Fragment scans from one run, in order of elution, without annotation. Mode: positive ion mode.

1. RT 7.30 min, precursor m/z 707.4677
120.978 4
188.913 5
392.255 4
405.142 4
412.894 5
489.306 4
495.263 5
510.760 4
532.712 4
539.088 4
642.820 4
644.390 4
644.719 4
657.481 4
659.319 4
687.480 4
699.198 4
707.467 100

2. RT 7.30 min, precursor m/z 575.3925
178.786 8
188.074 4
219.095 4
289.162 4
312.989 4
332.197 6
359.850 8
375.195 6
401.202 5
423.914 6
450.723 5
457.811 7
480.135 5
481.414 5
499.044 7
509.794 5
528.767 6
575.396 100

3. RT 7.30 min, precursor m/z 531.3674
135.047 6
155.097 10
205.046 8
240.915 9
291.203 6
320.135 7
337.152 7
349.169 7
395.438 8
412.785 8
413.012 8
418.856 7
422.011 8
424.144 6
429.827 6
493.851 6
510.450 7
531.370 100

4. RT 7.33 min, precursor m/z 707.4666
392.168 7
392.294 6
422.326 5
432.828 5
450.250 5
491.788 8
534.763 6
535.789 7
561.818 7
565.082 6
577.857 7
603.702 6
606.321 5
613.383 6
622.357 6
664.993 6
704.370 6
707.468 100

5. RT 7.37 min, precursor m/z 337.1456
57.976 8
95.085 8
98.067 9
139.106 9
165.871 9
210.176 8
212.193 12
238.023 8
256.261 8
286.896 8
295.218 8
298.149 8
310.115 8
319.277 9
320.276 11
320.298 11
335.346 8
337.144 100

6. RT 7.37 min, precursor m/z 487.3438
166.983 5
302.889 5
307.014 4
365.129 4
368.877 4
375.870 6
384.430 4
390.975 5
393.817 4
401.157 4
410.830 4
428.829 4
435.837 5
441.969 4
449.106 5
464.844 4
483.840 5
487.342 100

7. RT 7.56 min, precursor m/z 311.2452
82.868 7
105.031 6
135.037 7
147.878 6
159.078 8
193.082 7
194.895 7
207.109 13
237.873 6
258.899 6
272.291 6
272.895 7
276.920 9
280.293 6
290.889 8
301.906 7
309.184 7
311.246 100

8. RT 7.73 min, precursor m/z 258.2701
97.099 6
110.885 8
118.093 10
135.047 6
144.058 10
152.948 6
186.070 5
201.208 8
203.067 6
211.865 7
215.110 7
218.932 8
234.926 12
235.924 6
236.901 6
256.028 7
256.256 59
258.272 100

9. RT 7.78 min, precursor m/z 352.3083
91.056 34
109.103 45
121.098 27
130.027 30
246.864 26
250.836 27
251.896 30
267.160 32
285.165 27
286.170 41
305.830 29
310.017 28
317.283 32
319.740 25
335.282 76
336.285 54
336.352 24
352.311 100

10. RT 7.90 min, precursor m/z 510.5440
140.143 6
158.912 7
168.163 6
191.003 7
254.285 13
258.262 8
263.124 7
267.237 6
268.791 7
283.307 7
297.177 7
338.367 7
407.871 8
467.554 9
492.501 7
493.531 7
508.565 11
510.542 100

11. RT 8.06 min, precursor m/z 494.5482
111.040 6
129.970 5
143.115 5
180.079 5
217.977 5
270.310 7
320.872 5
338.795 4
350.858 5
357.009 6
388.837 5
391.282 5
412.462 5
435.142 5
442.178 5
457.308 5
492.550 5
494.546 100

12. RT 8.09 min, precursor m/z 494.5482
134.862 5
211.049 5
249.944 5
270.307 7
272.307 5
367.880 5
387.104 4
396.936 5
403.197 5
405.875 5
407.790 5
429.823 5
437.898 5
456.777 5
474.773 5
478.388 5
481.488 7
494.547 100

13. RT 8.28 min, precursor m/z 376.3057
95.080 6
186.899 6
219.172 11
232.924 6
256.879 5
260.988 7
267.846 5
271.775 6
289.876 6
316.853 5
316.878 7
317.197 6
338.868 5
344.353 5
365.137 6
374.238 7
374.286 9
376.307 100

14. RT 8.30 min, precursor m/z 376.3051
171.014 6
188.948 5
250.892 5
252.904 5
254.715 5
263.112 5
263.195 5
291.889 5
320.873 7
329.189 4
338.898 4
339.194 5
358.892 6
365.117 5
374.151 5
374.235 7
374.289 9
376.305 100

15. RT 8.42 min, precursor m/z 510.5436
147.073 4
177.107 5
240.254 4
254.274 10
255.279 6
256.000 4
258.271 6
282.307 19
286.302 5
296.327 4
379.812 5
459.439 5
474.756 5
485.286 5
492.536 9
493.535 7
508.560 13
510.543 100

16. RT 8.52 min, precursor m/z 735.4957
92.894 9
100.077 8
158.955 8
263.115 7
273.152 9
295.105 7
350.846 7
408.993 8
454.220 7
546.744 7
608.695 7
609.726 8
636.237 8
680.028 6
684.171 7
690.709 8
713.772 7
735.499 100

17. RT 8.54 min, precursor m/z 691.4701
272.255 7
393.122 7
399.816 7
450.807 6
460.732 6
486.782 8
554.839 7
556.209 7
556.260 6
572.806 7
586.264 7
613.280 7
613.733 9
637.181 6
637.377 8
656.404 11
687.510 7
691.474 100

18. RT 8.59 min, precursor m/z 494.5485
109.094 3
232.006 3
242.274 3
268.279 3
270.298 4
284.840 3
308.013 3
317.810 4
379.840 4
408.434 3
428.813 3
443.074 4
471.811 4
472.811 3
478.522 3
485.725 3
492.251 3
494.547 100

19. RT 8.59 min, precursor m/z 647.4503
236.735 5
286.299 6
337.015 5
361.321 6
376.859 7
491.805 6
493.572 6
499.778 5
509.933 7
513.751 6
553.340 5
555.571 5
583.920 5
589.198 7
596.724 5
618.961 5
638.290 9
647.449 100

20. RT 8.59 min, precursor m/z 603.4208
263.118 8
276.928 8
286.299 14
336.042 7
449.494 8
478.384 10
498.836 8
534.891 8
542.569 12
557.385 5
559.730 7
582.540 7
584.458 8
585.614 7
600.322 13
600.537 8
603.423 100

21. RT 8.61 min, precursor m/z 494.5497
63.058 4
112.993 4
125.135 4
242.274 4
268.294 7
270.310 3
283.943 4
288.912 4
297.057 4
340.398 4
345.876 5
393.462 4
413.780 4
448.457 4
478.501 4
489.341 4
492.772 5
494.549 100

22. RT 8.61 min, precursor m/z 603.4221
286.299 7
403.661 8
491.294 7
491.766 10
493.785 7
518.780 8
544.954 8
557.359 8
560.422 8
562.870 10
576.556 7
582.305 8
583.424 9
594.063 9
595.893 16
601.332 7
601.410 8
603.422 100

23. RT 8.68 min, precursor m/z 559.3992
113.130 4
133.083 8
165.134 5
185.040 6
210.110 5
239.053 5
257.853 4
334.847 5
361.366 5
404.161 5
439.186 4
439.253 4
441.205 5
446.360 5
460.318 5
475.068 5
494.249 5
559.399 100

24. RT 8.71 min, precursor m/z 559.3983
113.067 3
179.137 3
288.273 3
318.243 3
324.960 4
364.304 2
370.813 2
427.306 3
431.388 4
438.765 3
473.997 3
498.777 3
509.192 3
514.054 4
523.601 3
547.238 3
557.330 3
559.398 100

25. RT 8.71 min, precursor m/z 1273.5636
258.269 3
393.079 4
504.657 3
520.422 4
525.167 7
525.287 4
526.184 5
532.119 3
581.224 24
582.227 16
583.228 5
584.228 4
588.536 3
609.225 3
637.283 100
638.291 27
639.282 7
1273.554 11

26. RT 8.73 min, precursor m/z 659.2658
123.036 2
240.912 2
351.134 2
356.893 2
383.122 3
391.154 6
392.150 2
401.780 2
473.088 2
483.740 2
526.181 3
572.220 2
616.132 2
629.463 2
638.285 3
639.157 2
647.152 2
659.265 100

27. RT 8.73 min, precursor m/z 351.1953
171.999 4
179.065 4
179.790 4
196.072 4
211.908 4
223.079 4
226.080 4
237.048 4
240.872 4
248.060 4
251.074 100
252.077 20
253.067 5
266.106 4
294.129 22
330.389 4
333.182 4
351.195 52

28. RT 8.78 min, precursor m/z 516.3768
180.892 8
188.098 8
300.217 9
372.325 8
375.785 8
401.409 8
402.790 7
409.017 8
427.318 9
437.390 9
474.261 9
511.485 10
511.903 7
513.296 8
513.860 9
514.317 8
514.586 8
516.382 100

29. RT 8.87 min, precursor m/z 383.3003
46.045 3
77.902 2
100.072 3
104.913 3
110.073 2
139.038 3
286.301 4
295.184 8
296.190 3
298.207 2
298.988 2
304.332 2
313.194 11
323.137 3
331.215 7
356.246 2
360.232 2
383.301 100

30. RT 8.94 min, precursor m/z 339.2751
241.147 4
249.152 5
257.237 8
288.276 4
294.219 16
294.291 4
294.981 4
295.186 12
297.186 6
303.225 4
303.732 7
313.194 19
314.200 6
331.207 10
335.298 4
336.244 4
337.256 5
339.276 100

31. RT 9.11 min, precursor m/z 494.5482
79.893 2
217.869 2
237.728 2
240.255 2
242.275 4
243.263 2
255.290 2
258.269 2
270.306 4
271.310 3
340.699 2
354.337 2
363.150 2
423.115 2
425.444 2
478.516 2
492.533 2
494.549 100

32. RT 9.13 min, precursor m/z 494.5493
101.003 2
109.021 1
188.096 2
188.117 1
189.047 2
207.017 1
227.247 2
243.283 2
254.277 4
269.863 2
270.303 2
310.347 2
397.134 2
422.293 2
439.770 2
478.517 2
492.528 2
494.548 100

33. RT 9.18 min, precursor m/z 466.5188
105.064 5
150.123 5
183.029 6
214.246 4
242.276 4
268.084 4
280.313 5
281.290 4
290.874 5
295.152 5
354.221 4
362.195 5
417.212 4
430.298 5
449.427 4
450.397 4
464.169 5
466.518 100

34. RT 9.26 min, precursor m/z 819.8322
135.049 10
262.782 10
284.853 10
302.816 10
308.883 8
341.236 11
423.333 11
510.544 100
511.547 60
514.573 10
522.581 9
608.749 8
631.872 8
711.657 9
730.442 9
744.700 9
746.945 10
773.515 10

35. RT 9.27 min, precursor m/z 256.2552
98.094 5
111.113 5
131.000 4
144.061 12
145.139 5
146.953 5
159.005 5
180.060 5
184.981 4
198.911 5
213.915 5
215.136 7
231.174 5
238.247 5
239.946 5
244.086 6
253.944 5
256.255 100

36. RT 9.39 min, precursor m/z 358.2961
99.011 5
100.079 5
133.973 6
223.123 4
233.294 6
249.136 4
288.912 5
291.115 5
300.179 6
300.281 5
300.863 4
330.668 4
334.737 7
338.861 5
341.300 5
342.966 9
356.363 5
358.295 100

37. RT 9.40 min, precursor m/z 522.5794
185.940 8
193.882 7
226.243 7
257.288 7
302.037 10
312.992 7
336.659 7
358.312 7
359.303 7
375.215 8
434.079 8
444.428 7
456.194 7
481.230 7
488.800 7
507.446 7
520.617 8
522.578 100

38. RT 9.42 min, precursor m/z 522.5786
121.011 6
187.046 6
189.096 6
244.994 7
261.857 8
268.292 7
270.302 7
280.273 7
343.154 7
345.240 6
358.300 6
464.499 9
480.253 6
505.475 7
507.428 6
519.456 6
520.560 12
522.581 100

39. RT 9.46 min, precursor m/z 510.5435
98.093 2
164.107 2
242.282 2
254.274 13
255.278 3
258.272 4
282.304 19
283.308 4
284.306 2
286.297 6
291.043 2
366.400 2
389.214 2
492.530 8
493.536 6
508.411 2
508.560 12
510.543 100

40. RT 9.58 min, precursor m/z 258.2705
116.852 7
121.094 7
134.936 8
141.977 6
144.059 12
149.023 7
149.059 6
175.058 25
192.864 9
198.908 8
203.127 9
221.144 7
231.922 7
236.934 7
236.999 7
240.260 6
256.256 100
258.270 70

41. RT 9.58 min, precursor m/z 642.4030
192.961 8
199.122 11
283.251 9
284.047 7
303.135 7
312.176 8
356.344 10
358.291 13
359.292 9
494.554 8
517.284 9
530.500 10
544.764 8
639.918 16
640.364 9
640.440 8
640.564 9
642.395 100

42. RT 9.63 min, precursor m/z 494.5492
148.009 1
201.177 1
240.263 2
242.275 4
244.252 1
254.272 2
268.295 2
270.301 2
271.310 3
282.299 2
337.244 1
378.452 1
413.914 1
422.874 1
431.996 1
478.522 2
492.536 2
494.548 100

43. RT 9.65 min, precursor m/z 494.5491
201.053 1
242.275 2
254.273 2
268.294 1
269.294 1
270.310 4
271.311 2
304.064 1
318.073 1
362.968 1
389.100 1
394.932 1
397.003 1
407.742 1
437.324 1
478.517 2
479.517 1
494.549 100

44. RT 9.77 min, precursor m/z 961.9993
144.069 7
208.092 8
267.094 8
378.665 8
382.131 7
389.909 7
464.523 7
480.501 12
481.464 7
482.512 100
482.591 7
483.515 46
483.950 7
494.537 13
536.693 8
638.840 7
813.666 8
914.777 8

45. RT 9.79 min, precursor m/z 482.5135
109.093 1
226.244 2
240.262 1
254.275 19
255.281 4
256.256 4
257.301 1
258.270 6
268.298 2
282.307 3
290.975 1
310.335 2
324.352 1
464.502 10
465.507 5
480.499 16
480.530 17
482.513 100

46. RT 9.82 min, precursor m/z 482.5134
212.232 1
226.243 3
230.243 2
240.267 1
242.273 1
254.276 18
255.276 4
256.253 2
258.269 8
259.276 2
282.306 4
283.304 1
286.300 1
338.363 2
464.501 7
465.507 3
480.499 15
482.512 100

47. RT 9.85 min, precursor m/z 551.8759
144.069 41
210.115 47
289.280 41
414.870 46
417.237 48
477.744 40
490.174 40
490.766 52
492.535 81
499.239 42
504.366 54
510.562 43
540.878 41
543.872 100
545.372 43
548.332 44
548.831 48
551.881 78

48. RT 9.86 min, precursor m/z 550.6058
166.081 42
181.034 47
210.101 50
232.119 44
268.294 42
314.731 47
360.179 44
417.216 45
489.293 42
492.526 52
502.806 45
508.155 49
531.192 45
538.654 43
540.480 43
543.860 45
548.571 55
550.609 100

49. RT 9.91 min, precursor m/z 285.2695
99.870 10
101.055 8
107.088 10
113.056 9
121.103 9
126.097 10
131.099 9
137.124 9
144.093 9
145.115 16
149.128 9
169.189 10
173.148 14
229.210 10
261.229 9
270.753 9
282.259 10
285.269 100

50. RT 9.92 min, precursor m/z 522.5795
58.036 7
122.073 6
144.875 7
166.089 6
188.093 6
210.101 6
224.093 6
236.950 6
270.302 6
316.715 6
402.243 6
441.145 6
455.187 5
464.500 6
519.413 6
519.809 5
520.562 6
522.578 100

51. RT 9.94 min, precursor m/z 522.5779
117.063 5
178.023 5
188.087 6
236.160 6
237.170 5
270.300 6
298.159 5
332.204 6
344.656 5
417.464 5
445.238 5
464.502 7
465.505 4
479.315 4
519.238 4
520.386 5
520.549 6
522.578 100

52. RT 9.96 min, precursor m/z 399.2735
143.047 7
155.948 6
174.038 5
225.122 5
227.136 7
279.223 5
286.303 5
288.124 5
290.836 6
300.028 5
326.893 5
329.231 19
330.241 6
372.990 6
396.312 6
397.215 10
397.279 18
399.273 100

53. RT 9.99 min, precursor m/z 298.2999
109.009 5
136.873 7
142.083 6
176.941 5
184.886 4
188.104 5
217.032 4
240.776 6
245.097 5
252.193 6
256.251 4
257.236 10
268.253 4
281.233 5
283.173 5
295.293 5
296.247 38
298.299 100

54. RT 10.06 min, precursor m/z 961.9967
418.298 7
441.241 6
448.954 5
469.803 7
480.500 19
481.498 7
482.513 100
483.513 47
484.164 5
495.545 6
496.533 6
497.526 6
684.670 5
779.376 5
825.386 5
894.991 5
897.368 5
962.008 7

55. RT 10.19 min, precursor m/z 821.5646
360.312 5
480.498 69
481.207 2
481.499 28
482.511 100
483.517 29
484.519 6
485.517 4
821.571 15

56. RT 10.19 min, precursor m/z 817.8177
480.497 93
481.238 2
481.501 37
482.513 100
483.516 31
484.518 6
494.537 2

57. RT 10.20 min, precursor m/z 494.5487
174.012 2
181.028 2
220.955 2
240.260 2
242.274 4
246.255 2
254.275 3
270.305 5
310.328 2
334.137 1
358.007 2
359.148 1
360.316 3
395.981 2
404.357 2
423.152 2
478.520 2
494.549 100

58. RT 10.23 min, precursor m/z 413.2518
127.073 8
158.148 8
179.020 9
245.184 12
280.283 8
300.867 7
301.132 7
302.131 8
342.988 7
357.305 15
357.796 9
358.790 8
392.385 7
411.286 7
411.422 13
413.251 100

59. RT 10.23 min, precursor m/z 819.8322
256.256 2
360.312 3
464.504 2
480.054 3
480.497 100
481.500 57
482.514 93
483.516 33
484.520 7

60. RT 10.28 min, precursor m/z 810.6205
305.118 14
360.313 15
360.875 6
361.044 5
361.179 100
362.182 25
363.195 7
367.220 5
383.167 6
417.239 42
418.242 14
419.258 6
444.201 6
472.191 6
473.300 84
474.303 50
475.293 7
480.525 5

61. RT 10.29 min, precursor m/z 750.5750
170.998 3
189.017 4
211.020 3
280.776 2
301.129 17
315.752 3
354.805 2
360.314 3
361.317 2
394.283 3
410.419 9
413.251 100
413.326 2
414.256 28
415.252 10
416.256 3
467.481 2
711.243 2

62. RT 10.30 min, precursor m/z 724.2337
151.144 7
278.899 6
324.687 7
359.033 10
388.343 8
667.170 17
669.173 7
670.159 11
683.209 100
684.213 37
685.205 55
685.411 19
686.205 29
686.417 8
688.192 7
721.426 7
721.462 8
724.228 18

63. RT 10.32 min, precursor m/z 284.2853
61.977 1
64.093 1
79.930 1
95.084 2
98.094 1
100.075 1
112.108 2
141.158 1
190.143 1
206.891 1
210.973 1
232.000 1
243.877 1
247.234 1
266.271 4
267.282 1
271.241 1
284.285 100

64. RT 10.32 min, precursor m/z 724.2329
301.094 8
335.174 8
389.174 7
389.347 9
482.517 9
482.703 9
509.412 9
667.173 12
669.169 11
683.210 100
684.209 50
685.207 37
685.417 15
686.208 16
686.444 9
703.224 8
721.451 8
724.241 36

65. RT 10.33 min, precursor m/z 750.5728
147.001 6
222.211 6
301.131 12
302.124 7
320.167 6
360.313 10
375.284 7
394.283 6
410.417 9
411.435 11
413.253 100
414.258 14
414.838 6
415.264 7
416.241 8
579.264 6
601.913 7
637.779 7

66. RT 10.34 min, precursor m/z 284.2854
82.924 1
85.003 1
93.069 1
95.080 1
127.037 1
158.962 1
160.146 1
169.034 1
184.172 1
208.937 1
227.881 1
230.832 1
243.725 1
246.067 1
266.275 3
273.247 1
282.282 1
284.286 100

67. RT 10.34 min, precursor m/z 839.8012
321.143 7
322.143 9
360.311 42
361.316 20
418.127 8
440.196 7
451.369 8
452.372 8
482.507 9
498.531 11
502.228 8
502.478 100
503.196 8
503.479 56
505.498 10
702.839 8
704.738 7
837.514 14

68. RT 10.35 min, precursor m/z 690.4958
158.960 16
214.151 22
216.909 16
349.881 18
350.153 16
354.371 22
356.385 20
357.306 24
442.127 20
459.200 23
466.526 20
482.513 25
484.944 20
488.885 21
535.771 19
558.756 17
686.418 24
690.501 100

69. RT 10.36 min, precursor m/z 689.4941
132.991 7
220.926 6
303.887 6
322.861 7
350.328 6
354.347 6
356.074 7
371.837 7
376.716 6
379.293 7
431.070 6
553.232 6
579.954 6
669.059 6
685.417 9
686.419 16
687.407 8
689.494 100

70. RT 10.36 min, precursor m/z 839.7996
104.069 9
234.944 11
309.835 9
360.310 41
361.317 21
368.846 9
373.836 9
395.866 10
451.310 10
498.895 9
502.475 100
503.483 56
504.494 19
507.547 9
510.549 15
511.546 12
634.812 9
837.638 10

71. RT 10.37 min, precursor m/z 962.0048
207.258 7
215.846 7
437.286 11
440.890 7
444.768 6
464.499 6
480.498 64
481.501 23
482.511 100
483.514 45
483.588 7
484.522 14
490.852 9
619.193 7
709.800 8
723.739 7
943.581 7
961.991 8

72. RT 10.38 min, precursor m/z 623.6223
100.971 10
144.060 10
158.965 8
226.944 13
255.249 11
277.160 9
286.301 100
287.304 34
288.185 12
289.111 9
311.291 13
340.333 10
400.843 8
534.841 8
590.875 10
591.427 9
620.442 9
621.386 18

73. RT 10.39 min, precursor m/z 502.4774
111.099 6
114.098 8
162.901 7
178.230 6
185.989 7
202.087 7
226.940 5
308.327 6
321.350 6
322.865 8
357.799 6
369.879 6
433.159 5
443.157 7
488.905 8
497.564 7
500.819 8
502.478 100

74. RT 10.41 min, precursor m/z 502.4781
90.974 12
140.954 9
162.906 9
163.117 10
167.062 11
179.148 12
188.096 12
222.894 9
235.182 14
297.777 10
322.857 9
326.864 9
347.907 13
358.297 12
468.273 10
500.539 9
500.748 10
502.476 100

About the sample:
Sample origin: Pseudomonas aeruginosa and Staphylococcus aureus
Acquired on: maXis
Preparation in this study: Ethyl acetate extraction of cultures; LC-MS on a maXis qTOF instrument.
Extract: ethyl acetate
Genotype: agrC mutant (S. aureus)
Treatment: co-culture
Title: Extractions of P. aeruginosa CF and S. aureus JE2 interactions
Accession: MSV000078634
